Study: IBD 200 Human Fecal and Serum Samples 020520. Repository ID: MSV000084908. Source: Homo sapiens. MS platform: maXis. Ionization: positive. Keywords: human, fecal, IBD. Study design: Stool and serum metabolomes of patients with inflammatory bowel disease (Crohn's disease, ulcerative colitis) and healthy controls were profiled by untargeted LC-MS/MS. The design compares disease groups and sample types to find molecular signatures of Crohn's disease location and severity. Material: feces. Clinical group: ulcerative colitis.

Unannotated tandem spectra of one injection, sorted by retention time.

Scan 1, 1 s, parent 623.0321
#m/z int
289.943 4
331.952 7
351.960 6
353.955 5
393.971 15
395.963 4
413.974 9
415.971 11
455.987 12
475.993 17
477.989 30
478.989 5
540.005 88
541.012 9
558.017 25
623.031 100

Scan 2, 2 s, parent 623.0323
#m/z int
289.939 4
331.950 8
351.958 6
393.969 16
395.964 4
413.976 13
415.971 14
455.986 13
457.986 5
475.994 19
477.987 32
540.005 98
541.007 9
558.017 32
623.032 100

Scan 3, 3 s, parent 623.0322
#m/z int
289.941 6
331.952 7
351.958 7
393.970 17
413.975 9
415.969 9
455.988 14
457.984 6
475.994 16
477.989 33
540.006 93
541.009 9
558.015 34
559.016 4
623.032 100

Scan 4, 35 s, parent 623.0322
#m/z int
331.952 6
393.970 13
413.975 6
415.973 6
455.987 11
457.983 4
475.993 11
477.988 27
540.005 77
541.010 9
558.018 21
623.031 100

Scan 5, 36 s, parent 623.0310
#m/z int
289.940 4
351.962 4
353.950 4
393.971 13
413.976 10
415.972 11
455.986 13
475.993 13
477.989 26
478.989 4
540.005 84
541.007 9
558.018 23
623.032 100

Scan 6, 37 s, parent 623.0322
#m/z int
289.944 4
331.954 7
351.960 7
353.954 4
393.970 14
413.976 10
415.970 11
455.986 15
457.984 6
475.992 15
477.988 35
478.986 4
540.006 87
541.008 11
558.015 26
559.016 4
623.031 100

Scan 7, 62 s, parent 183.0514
#m/z int
56.941 13
97.967 100
100.037 6
100.930 14
113.961 29
126.026 5
128.936 21
131.973 6
141.956 11
152.005 6

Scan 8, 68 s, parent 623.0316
#m/z int
331.954 8
351.960 7
353.953 6
393.969 15
413.976 12
415.971 11
455.987 18
457.981 6
475.992 16
477.988 30
540.005 91
541.007 8
558.016 28
623.032 100

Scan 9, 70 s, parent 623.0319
#m/z int
125.989 4
289.941 4
331.951 6
351.957 4
393.969 18
413.976 9
415.971 8
455.987 11
457.980 5
475.992 18
477.989 30
540.006 77
541.010 10
558.016 28
623.031 100

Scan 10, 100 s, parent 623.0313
#m/z int
125.990 5
289.942 4
291.937 5
331.953 7
351.957 5
353.954 5
393.971 19
413.975 10
415.971 10
455.987 14
457.981 4
475.993 18
477.988 37
540.006 89
541.007 8
558.017 29
623.032 100

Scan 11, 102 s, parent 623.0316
#m/z int
125.989 5
269.937 4
331.953 9
351.958 5
352.942 4
393.971 19
413.976 14
415.972 12
455.986 18
475.994 20
477.988 36
478.991 5
540.006 100
541.010 13
558.017 28
623.031 92

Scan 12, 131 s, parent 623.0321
#m/z int
289.944 4
291.933 5
331.951 9
351.958 8
353.953 5
393.970 17
395.965 4
413.976 10
415.972 11
455.987 15
475.993 18
477.989 32
540.005 96
541.008 11
558.015 26
623.032 100

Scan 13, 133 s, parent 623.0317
#m/z int
289.942 6
331.953 4
353.951 4
373.964 4
393.969 21
413.974 9
415.972 10
455.986 15
457.985 5
475.994 15
477.988 31
478.991 5
540.005 84
541.010 9
558.015 28
559.019 4
623.032 100

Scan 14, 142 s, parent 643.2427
#m/z int
240.073 5
463.180 14
602.013 5
643.243 100

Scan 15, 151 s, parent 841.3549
#m/z int
97.028 24
113.058 26
117.053 9
127.039 8
143.068 100
144.073 14
145.046 8
163.059 9
173.082 8
185.079 23
203.089 51
204.092 10
221.101 38
222.107 6
279.143 17
383.153 5

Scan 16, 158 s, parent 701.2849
#m/z int
83.061 6
330.152 4
444.679 5
683.275 5
701.283 100

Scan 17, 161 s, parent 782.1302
#m/z int
144.079 100
145.083 8
161.106 27
162.108 6
622.031 19

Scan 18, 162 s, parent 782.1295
#m/z int
144.079 100
145.080 11
161.105 27
162.108 6
622.027 11

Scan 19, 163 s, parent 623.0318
#m/z int
311.945 4
331.952 6
351.960 8
393.971 17
413.973 11
415.971 8
455.986 15
457.981 4
475.995 19
477.987 30
478.994 4
540.006 82
541.010 8
558.017 26
623.032 100

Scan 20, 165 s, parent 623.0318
#m/z int
331.953 8
351.960 6
393.970 15
395.964 4
413.977 12
415.975 10
416.952 4
455.987 16
457.983 6
475.995 18
477.990 33
540.005 91
541.012 10
558.018 23
623.032 100

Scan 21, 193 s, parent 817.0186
#m/z int
419.003 100
420.006 16
420.999 87
422.001 11
422.997 23

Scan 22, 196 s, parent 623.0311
#m/z int
289.941 4
311.949 5
331.954 12
351.957 6
393.971 20
413.976 9
415.972 10
455.987 17
457.983 6
475.993 17
477.990 43
540.005 98
541.008 9
558.015 34
623.032 100

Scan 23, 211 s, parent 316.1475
#m/z int
86.094 43
89.059 42
99.041 40
165.087 48
187.003 71
205.018 100
223.025 40
225.081 45
241.036 46
250.005 37
272.098 40

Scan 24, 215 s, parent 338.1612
#m/z int
120.082 11
159.101 9
188.064 13
235.126 9
326.152 9
335.654 41
338.162 100

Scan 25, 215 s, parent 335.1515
#m/z int
99.042 8
110.072 8
111.042 11
143.114 6
147.044 6
159.111 12
160.115 8
188.069 10
189.038 6
233.064 10
235.039 8
260.101 13
277.093 9
291.125 10
313.136 23
321.123 8
335.153 100

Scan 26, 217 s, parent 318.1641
#m/z int
86.097 61
89.058 79
130.062 53
157.130 59
159.088 100
166.082 49
180.963 55
257.076 72

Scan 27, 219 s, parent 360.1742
#m/z int
89.058 18
99.042 10
120.080 5
124.071 5
133.080 5
161.063 6
173.076 4
174.071 5
214.890 4
255.108 5
277.090 7
287.143 4
303.141 20
331.169 8
336.155 9
347.167 7
349.188 5
357.165 4
357.670 20
358.169 8
360.174 100

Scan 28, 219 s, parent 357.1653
#m/z int
89.058 12
99.044 16
133.084 8
160.056 11
161.064 18
182.143 8
183.067 8
199.174 10
209.077 8
238.103 12
260.107 13
273.066 8
291.128 13
303.141 25
305.160 9
321.127 8
331.173 15
335.153 44
335.659 8
347.170 13
355.200 15
357.165 100

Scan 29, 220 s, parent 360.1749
#m/z int
86.094 16
87.098 9
185.018 8
199.180 24
223.054 8
243.078 8
283.103 8
344.166 11
349.181 10
357.665 17
358.160 9
360.174 100

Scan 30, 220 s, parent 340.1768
#m/z int
83.086 17
89.059 28
103.052 23
110.068 26
124.079 23
286.105 18
337.669 40
338.167 28
340.174 100

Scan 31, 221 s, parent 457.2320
#m/z int
89.059 6
130.085 7
133.084 8
177.053 7
177.109 5
228.133 5
243.115 5
326.981 5
339.115 5
350.134 5
393.206 7
401.161 8
439.098 5
454.221 33
454.721 17
455.236 5
457.232 100

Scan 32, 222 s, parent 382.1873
#m/z int
69.034 2
89.058 4
99.042 5
120.079 3
131.069 1
133.088 3
177.109 2
181.062 1
201.101 1
260.109 3
303.146 2
331.170 1
347.166 1
349.183 3
357.664 1
375.197 2
379.176 4
379.680 9
380.186 3
382.187 100

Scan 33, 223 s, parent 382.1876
#m/z int
69.031 2
89.059 5
99.043 3
111.044 2
120.078 3
123.043 1
176.104 2
203.106 1
217.105 1
221.127 2
241.055 1
293.149 2
303.144 3
304.132 1
305.153 2
321.193 2
357.665 2
375.197 4
379.679 5
380.177 1
382.188 100

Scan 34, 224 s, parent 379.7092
#m/z int
69.031 74
86.098 72
89.059 100
115.958 42
120.080 79
215.112 41
233.139 42
263.125 54
269.112 43
272.101 47
272.172 41
273.173 42
300.140 59
331.158 43
339.076 43

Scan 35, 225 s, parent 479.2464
#m/z int
89.058 10
133.084 9
137.062 4
166.083 5
173.077 6
177.113 3
195.122 4
199.095 5
261.125 4
283.172 2
286.100 3
316.174 2
349.179 4
375.195 2
393.209 5
420.161 3
437.211 2
476.235 15
476.735 11
477.163 3
477.230 7
479.244 100

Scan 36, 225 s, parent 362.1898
#m/z int
89.057 19
123.078 17
144.080 15
177.112 14
233.075 16
359.682 16
362.190 100

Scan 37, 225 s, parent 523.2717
#m/z int
70.067 3
89.059 3
133.084 3
155.069 3
175.091 3
205.103 5
213.156 3
217.112 3
261.137 3
269.134 3
284.092 4
335.139 2
347.156 3
349.182 3
404.682 3
413.185 3
505.163 3
513.281 3
520.272 10
520.777 3
521.243 3
523.273 100

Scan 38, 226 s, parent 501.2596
#m/z int
83.046 1
89.059 3
99.040 1
129.049 1
133.085 4
155.069 1
173.076 2
217.105 1
243.123 2
244.117 1
261.133 2
287.148 1
303.171 1
305.154 2
331.170 1
367.203 1
437.237 1
498.250 18
498.751 11
499.257 3
499.751 2
501.259 100

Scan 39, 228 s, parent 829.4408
#m/z int
89.058 1
133.084 3
134.090 1
209.077 1
211.098 1
243.124 1
359.155 1
555.578 1
825.489 1
827.268 1
827.472 1
829.442 100

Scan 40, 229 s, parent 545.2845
#m/z int
89.059 18
133.085 18
151.095 3
155.068 3
159.087 3
173.081 3
177.109 6
239.145 5
261.126 3
287.149 4
305.158 5
331.173 5
332.174 3
349.184 5
393.207 3
437.234 3
442.441 2
458.719 2
542.273 17
542.778 12
543.279 5
545.286 100

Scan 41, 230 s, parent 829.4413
#m/z int
177.057 2
470.274 2
490.147 2
622.038 2
829.441 100

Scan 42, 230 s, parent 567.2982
#m/z int
89.059 4
133.083 2
173.077 1
177.110 3
178.115 1
180.099 1
221.146 1
231.096 1
261.126 2
349.184 2
434.048 1
437.230 1
438.235 1
520.229 1
542.283 1
553.268 1
556.308 1
556.801 1
564.288 12
564.790 5
565.292 6
567.299 100

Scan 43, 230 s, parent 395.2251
#m/z int
89.058 23
108.079 6
124.077 7
133.084 29
177.109 16
271.120 100
272.124 21
273.129 7
331.176 6
393.208 4

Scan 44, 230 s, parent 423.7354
#m/z int
69.033 23
87.040 25
89.057 83
99.986 28
124.080 32
133.085 100
144.077 22
177.112 22
180.101 25
197.135 21
228.125 31
261.137 21
391.196 19
421.087 18

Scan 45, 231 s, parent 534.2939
#m/z int
87.045 19
89.059 81
99.043 13
111.043 18
133.084 100
151.095 22
166.085 19
173.077 24
177.111 29
199.095 13
217.105 35
243.120 32
261.130 41
287.148 19
303.165 13
305.154 34
349.183 43
375.205 18
393.210 43
419.225 14
437.236 25
534.288 16

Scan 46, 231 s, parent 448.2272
#m/z int
69.032 1
83.050 1
89.058 4
129.054 1
133.085 1
165.082 1
166.087 1
186.086 1
274.139 1
303.145 1
305.156 1
347.162 1
349.177 1
391.193 1
393.203 1
419.228 1
435.217 1
437.227 1
445.221 5
445.722 5
446.221 2
448.227 100

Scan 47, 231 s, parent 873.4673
#m/z int
221.135 2
251.122 1
295.163 1
429.929 1
546.242 2
643.998 2
701.044 1
852.485 2
869.511 2
873.469 100

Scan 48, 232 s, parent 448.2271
#m/z int
86.098 1
89.058 4
99.043 1
133.083 3
166.088 1
177.112 1
180.103 1
277.096 1
325.152 3
334.147 1
341.118 1
351.129 1
423.700 1
435.222 2
437.236 2
445.211 5
445.284 1
445.718 3
448.227 100

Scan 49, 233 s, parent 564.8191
#m/z int
89.058 52
111.044 9
133.084 100
155.069 10
173.075 9
175.093 11
177.111 30
199.093 9
217.103 21
219.120 8
243.121 15
261.129 23
287.148 12
305.155 23
331.175 8
349.184 32
375.199 12
393.207 23
437.237 19
463.254 8
481.265 11
556.311 23

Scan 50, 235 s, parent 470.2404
#m/z int
89.058 8
99.044 4
133.084 9
246.122 2
345.156 2
347.140 2
347.245 2
433.194 2
445.228 3
467.229 4
470.239 100

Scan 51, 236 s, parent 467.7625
#m/z int
89.058 84
111.044 26
122.062 51
125.058 23
133.083 100
144.076 20
155.066 40
166.090 36
166.161 21
180.107 41
188.070 29
271.207 20
287.154 25
349.173 22
403.032 20

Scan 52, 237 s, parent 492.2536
#m/z int
89.060 2
120.077 2
133.084 3
166.086 3
181.081 2
189.051 1
206.075 2
243.106 1
309.123 1
349.179 3
370.145 2
449.218 1
481.259 1
489.239 4
489.749 1
490.243 2
492.253 100

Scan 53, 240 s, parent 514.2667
#m/z int
133.085 8
155.069 5
158.094 4
210.117 4
252.123 4
301.156 6
325.130 4
376.156 4
391.190 4
511.254 7
514.269 100

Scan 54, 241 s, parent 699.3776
#m/z int
89.059 7
133.083 11
177.110 6
261.129 4
287.149 2
305.156 4
331.172 2
349.181 5
393.215 2
437.237 2
481.256 3
525.285 2
569.317 2
644.015 3
655.354 2
688.382 3
688.885 3
696.367 12
696.870 12
697.375 6
697.870 5
699.379 100

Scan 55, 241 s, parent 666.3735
#m/z int
89.058 53
133.084 100
177.111 42
199.093 13
217.103 13
239.145 14
261.131 23
305.154 24
349.183 23
393.208 24
437.236 23
481.256 17
525.285 18
633.334 34
633.842 27
634.845 13
641.328 24
641.819 25
663.337 53
663.839 52
664.340 23
666.374 17

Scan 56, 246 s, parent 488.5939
#m/z int
89.058 8
111.042 3
133.083 15
177.113 3
217.102 3
239.143 3
243.114 3
251.090 61
252.093 7
261.131 5
305.157 4
349.184 3
366.172 3
393.212 4
431.169 6
437.238 14
471.903 3
481.266 7
486.585 33
486.914 24
488.588 100

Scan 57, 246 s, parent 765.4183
#m/z int
89.058 17
133.085 28
135.092 3
177.110 10
221.137 5
265.161 3
305.156 3
309.191 4
327.199 6
349.179 3
415.258 3
459.278 3
481.258 6
569.311 5
754.425 11
754.928 5
755.435 4
762.412 10
762.916 9
763.416 10
763.911 6
765.416 100

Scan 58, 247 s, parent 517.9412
#m/z int
89.058 32
120.080 9
131.066 10
133.086 37
144.079 11
173.078 9
177.111 14
180.100 9
221.134 12
261.127 15
297.123 7
305.155 16
349.180 9
393.207 12
437.233 33
438.239 11
481.261 29
515.209 7
515.260 8
515.932 47
516.267 24
517.940 100

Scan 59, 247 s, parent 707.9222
#m/z int
89.059 44
133.084 100
177.111 45
217.105 9
219.121 8
221.131 8
243.124 8
261.131 12
265.161 8
283.169 10
287.147 9
305.162 8
331.170 11
349.181 18
393.209 24
419.229 10
437.237 20
438.237 14
481.257 20
525.290 12
569.316 8
613.335 8

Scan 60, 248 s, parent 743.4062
#m/z int
89.058 9
133.084 18
177.110 8
221.137 2
265.162 2
287.146 2
305.156 3
327.197 2
349.183 3
393.211 3
419.224 2
437.232 2
481.261 3
525.282 2
569.312 2
732.413 4
732.913 4
733.415 2
740.393 10
740.901 10
741.407 5
743.404 100
